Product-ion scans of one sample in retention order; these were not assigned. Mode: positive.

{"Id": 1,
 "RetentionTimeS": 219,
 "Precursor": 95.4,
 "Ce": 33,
 "mz": [94.9, 95.9],
 "intensity": [100, 91]}

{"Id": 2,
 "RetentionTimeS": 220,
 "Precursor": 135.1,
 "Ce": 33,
 "mz": [88.9, 107.0, 117.0, 135.0],
 "intensity": [22, 1, 1, 100]}

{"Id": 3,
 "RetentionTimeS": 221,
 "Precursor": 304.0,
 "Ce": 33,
 "mz": [199.0, 271.1, 273.2, 285.2, 286.0, 286.8],
 "intensity": [16, 3, 2, 5, 6, 100]}

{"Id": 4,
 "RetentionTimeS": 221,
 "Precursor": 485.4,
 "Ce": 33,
 "mz": [259.1, 323.3, 324.3, 457.4, 466.3, 467.3],
 "intensity": [2, 100, 15, 9, 2, 3]}

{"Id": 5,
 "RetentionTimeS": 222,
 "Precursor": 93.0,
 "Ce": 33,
 "mz": [61.0, 74.9, 92.9],
 "intensity": [1, 1, 100]}

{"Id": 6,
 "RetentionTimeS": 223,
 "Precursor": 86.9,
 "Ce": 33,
 "mz": [69.0, 86.8],
 "intensity": [1, 100]}

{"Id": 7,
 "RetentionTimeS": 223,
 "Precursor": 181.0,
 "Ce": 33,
 "mz": [131.9, 132.9, 133.9, 135.0, 149.0, 161.1, 162.1, 163.0],
 "intensity": [4, 62, 100, 23, 2, 2, 4, 12]}

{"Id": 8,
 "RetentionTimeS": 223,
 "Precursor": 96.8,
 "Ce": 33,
 "mz": [68.9, 97.0],
 "intensity": [1, 100]}

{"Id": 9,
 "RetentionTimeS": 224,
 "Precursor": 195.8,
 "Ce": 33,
 "mz": [134.0, 163.0, 163.9, 177.1, 178.1, 182.0],
 "intensity": [2, 23, 100, 5, 6, 3]}

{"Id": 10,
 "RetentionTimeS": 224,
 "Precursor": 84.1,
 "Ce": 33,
 "mz": [83.9],
 "intensity": [100]}

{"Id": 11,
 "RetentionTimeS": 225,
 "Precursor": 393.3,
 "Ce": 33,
 "mz": [148.9, 150.0, 167.1, 185.0, 201.2, 203.0, 231.2, 233.2, 261.1, 262.1, 273.2, 279.0, 280.1, 303.3, 333.4, 374.2, 375.2, 376.4],
 "intensity": [47, 26, 8, 37, 12, 55, 29, 12, 100, 12, 28, 12, 13, 12, 17, 16, 17, 8]}

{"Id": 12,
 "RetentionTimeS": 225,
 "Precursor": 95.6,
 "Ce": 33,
 "mz": [94.9, 95.9],
 "intensity": [88, 100]}

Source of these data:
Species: Nicotiana tabacum
Method: LC-MS positive ion mode, Thermo LTQ
Strain: White Burley
Material: leaf
Title: M-CMV infected Nicotiana tabacum
